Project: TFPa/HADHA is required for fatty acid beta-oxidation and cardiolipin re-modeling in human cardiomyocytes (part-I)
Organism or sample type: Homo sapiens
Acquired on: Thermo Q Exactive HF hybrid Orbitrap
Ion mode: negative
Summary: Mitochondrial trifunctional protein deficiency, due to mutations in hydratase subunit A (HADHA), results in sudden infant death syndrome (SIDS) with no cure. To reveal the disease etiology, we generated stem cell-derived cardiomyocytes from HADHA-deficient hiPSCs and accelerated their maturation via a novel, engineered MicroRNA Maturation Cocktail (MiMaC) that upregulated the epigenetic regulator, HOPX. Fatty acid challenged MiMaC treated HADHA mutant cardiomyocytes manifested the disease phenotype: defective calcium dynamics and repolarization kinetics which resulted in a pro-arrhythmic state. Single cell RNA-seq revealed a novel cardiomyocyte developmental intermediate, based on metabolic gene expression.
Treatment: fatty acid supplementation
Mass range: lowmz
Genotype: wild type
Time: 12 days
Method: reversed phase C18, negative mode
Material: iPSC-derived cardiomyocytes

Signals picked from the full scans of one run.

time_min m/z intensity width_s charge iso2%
8.78 577.415 1.2e5 3 - -
8.79 263.950 1.6e5 11 - -
8.81 712.488 1.6e5 8 - -
8.81 203.023 1.2e5 3 - -
8.81 909.699 1.6e5 3 - -
8.82 255.073 1.5e5 9 - -
8.83 239.095 1.2e5 5 - -
8.84 725.496 9.9e5 7 - -
8.84 215.899 1.5e5 18 - -
8.86 725.997 8.8e5 6 2 -
8.86 113.060 1.2e5 4 - -
8.87 212.131 8.8e5 11 - -
8.87 212.015 4.8e5 2 - -
8.87 272.096 2.6e5 14 - -
8.87 619.462 1.8e5 10 - -
8.87 473.283 1.6e5 10 - -
8.87 339.233 1.3e5 11 - -
8.87 369.159 1.2e5 8 - -
8.87 819.641 3.9e5 6 1 27
8.87 345.138 1.9e5 10 - -
8.87 383.175 1.7e5 11 - -
8.87 763.578 1.5e5 8 1 -
8.87 294.179 1.3e5 8 - -
8.87 465.326 1.3e5 7 - -
8.87 333.156 1.2e5 5 - -
8.88 136.891 3.9e5 7 - -
8.88 777.594 2.0e5 11 - -
8.88 135.894 1.5e5 5 - -
8.88 171.066 1.3e5 17 - -
8.89 212.020 7.5e5 7 - -
8.89 208.354 1.5e5 4 - -
8.89 605.447 1.4e5 3 - -
8.89 877.665 1.3e5 5 1 -
8.89 297.244 1.2e5 6 - -
8.89 341.128 1.2e5 6 - -
8.89 212.133 7.8e5 2 - -
8.89 507.375 2.4e5 16 - -
8.89 493.359 2.2e5 10 1 -
8.90 805.625 2.5e5 10 1 -
8.90 122.035 2.0e5 37 - -
8.90 118.003 1.6e5 73 - -
8.90 155.070 1.6e5 20 - -
8.90 577.415 1.3e5 7 1 -
8.91 139.006 7.1e5 42 - -
8.91 417.322 2.0e5 21 - -
8.91 273.979 1.4e5 2 - -
8.91 778.597 1.4e5 7 - -
8.92 116.927 7.9e5 2 - -
8.92 891.681 1.3e5 4 - -
8.92 117.045 1.3e5 8 - -
8.93 112.984 7.6e5 4 - -
8.93 751.511 2.9e5 5 2 -
8.93 215.896 1.5e5 21 - -
8.94 212.093 2.5e5 20 - -
8.94 208.352 1.5e5 19 - -
8.95 119.024 2.3e5 28 - -
8.95 150.001 1.2e5 13 - -
8.95 394.288 1.1e5 2 - -
8.95 116.927 8.7e5 2 - -
8.95 212.017 7.8e5 4 - -
8.95 140.985 1.3e5 2 - -
8.97 114.935 2.4e5 53 - -
8.97 795.596 1.5e5 11 - -
8.97 239.059 1.2e5 4 - -
8.98 212.130 7.6e5 7 - -
9.00 212.925 1.6e5 6 - -
9.00 212.100 1.2e5 6 - -
9.01 211.230 1.8e5 5 - -
9.01 116.927 9.9e5 6 - -
9.01 394.263 7.7e5 57 - -
9.01 282.252 1.3e5 7 - -
9.01 269.213 1.2e5 3 - -
9.03 220.020 2.5e5 66 - -
9.03 172.993 1.2e5 6 - -
9.03 121.943 1.6e5 12 - -
9.04 145.051 1.4e5 17 - -
9.05 212.016 5.9e5 3 - -
9.05 212.097 1.4e5 13 - -
9.05 208.354 1.3e5 8 - -
9.06 112.984 9.7e5 7 - -
9.06 395.266 1.5e5 19 - -
9.07 122.035 1.8e5 2 - -
9.10 116.927 9.2e5 4 - -
9.11 117.927 1.4e5 15 - -
9.12 208.350 1.4e5 8 - -
9.12 222.017 1.1e5 4 - -
9.13 116.927 9.4e5 8 - -
9.13 508.350 1.6e5 9 - -
9.13 212.925 1.6e5 4 - -
9.13 156.990 1.4e5 12 - -
9.14 122.035 1.6e5 5 - -
9.14 713.496 1.4e5 4 2 -
9.14 822.615 1.3e5 4 - -
9.15 143.020 1.4e5 5 - -
9.15 211.228 1.3e5 2 - -
9.15 137.035 1.2e5 6 - -
9.16 212.132 7.9e5 14 - -
9.16 212.052 1.3e5 8 - -
9.18 212.020 8.1e5 8 - -
9.18 726.504 2.0e5 6 2 -
9.19 134.893 1.1e5 5 - -
9.20 739.512 2.7e5 3 2 -
9.22 212.016 6.7e5 5 - -
9.22 130.040 3.5e5 77 - -
9.22 212.925 1.8e5 4 - -
9.22 212.097 1.4e5 13 - -
9.22 212.049 1.4e5 2 - -
9.22 139.006 5.3e5 5 - -
9.22 211.228 2.0e5 11 - -
9.22 339.233 1.5e5 4 - -
9.22 171.067 1.2e5 8 - -
9.22 128.034 1.2e5 3 - -
9.23 303.233 1.2e5 6 - -
9.24 212.052 1.1e5 2 - -
9.25 819.641 3.8e5 7 - -
9.25 891.680 1.8e5 4 1 -
9.25 493.361 1.6e5 8 - -
9.25 577.415 1.3e5 7 1 -
9.25 239.059 1.3e5 3 - -
9.25 131.035 1.1e5 7 - -
9.26 121.943 1.9e5 26 - -
9.26 405.304 1.7e5 7 - -
9.26 619.462 1.5e5 7 - -
9.26 150.001 1.5e5 5 - -
9.26 806.628 1.3e5 4 - -
9.28 345.138 1.2e5 6 - -
9.29 777.594 1.3e5 3 - -
9.30 101.933 8.4e5 51 - -
9.30 141.052 2.4e5 45 - -
9.30 122.035 1.8e5 8 - -
9.30 212.130 7.7e5 17 - -
9.30 139.006 5.2e5 6 - -
9.30 352.978 1.2e5 6 - -
9.31 102.931 2.9e5 30 - -
9.31 105.045 1.2e5 4 - -
9.32 160.979 1.5e5 7 - -
9.33 185.046 1.4e5 4 - -
9.33 439.284 1.2e5 3 - -
9.33 129.975 1.7e5 21 - -
9.33 212.924 1.4e5 6 - -
9.33 795.596 1.3e5 8 - -
9.36 118.040 4.2e5 189 - -
9.37 212.052 1.3e5 6 - -
9.38 212.056 2.5e5 19 - -
9.39 116.927 9.4e5 13 - -
9.39 119.946 4.5e5 32 - -
9.39 139.006 4.3e5 4 - -
9.39 403.307 1.5e5 3 - -
9.39 299.006 1.3e5 8 - -
9.40 481.331 1.9e5 19 - -
9.40 822.616 1.3e5 3 1 -
9.41 212.134 6.4e5 6 1 -
9.41 208.350 1.2e5 4 - -
9.42 211.226 1.3e5 6 - -
9.44 143.990 2.5e5 35 - -
9.45 101.932 8.9e5 2 - -
9.45 160.973 3.3e5 82 - -
9.45 212.052 1.2e5 7 - -
9.46 122.035 1.8e5 22 - -
9.46 212.126 1.5e5 2 - -
9.49 212.059 4.0e5 108 - -
9.49 158.938 1.8e5 8 - -
9.49 215.897 1.5e5 14 - -
9.50 212.021 5.9e5 9 - -
9.52 370.244 2.0e5 37 - -
9.52 212.927 1.6e5 3 - -
9.52 212.097 1.6e5 20 - -
9.53 469.266 1.4e5 3 - -
9.54 208.350 1.4e5 3 - -
9.54 239.059 1.4e5 4 - -
9.54 145.051 1.4e5 9 - -
9.54 211.229 1.6e5 5 - -
9.55 212.924 1.3e5 3 - -
9.57 119.024 2.4e5 82 - -
9.58 116.927 9.6e5 4 - -
9.58 116.920 2.6e5 59 - -
9.58 805.625 2.0e5 4 - -
9.59 101.933 8.6e5 10 - -
9.59 102.931 2.7e5 20 - -
9.59 139.006 5.2e5 13 - -
9.59 212.927 1.6e5 3 - -
9.59 373.011 1.2e5 3 - -
9.60 215.899 1.4e5 6 - -
9.61 211.227 1.7e5 8 - -
9.62 128.034 1.2e5 17 - -
9.63 212.056 2.1e5 17 - -
9.65 116.927 9.4e5 4 - -
9.65 269.212 1.1e5 2 - -
9.66 212.927 1.8e5 4 - -
9.67 212.017 8.4e5 7 1 -
9.67 140.985 1.3e5 3 - -
9.68 212.100 1.3e5 7 - -
9.68 212.052 1.2e5 8 - -
9.69 345.137 1.3e5 3 - -
9.70 139.006 5.1e5 8 - -
9.73 245.068 1.8e5 4 - -
9.73 215.897 1.5e5 9 - -
9.73 101.932 8.9e5 9 - -
9.74 116.927 9.0e5 3 - -
9.74 212.019 8.0e5 6 - -
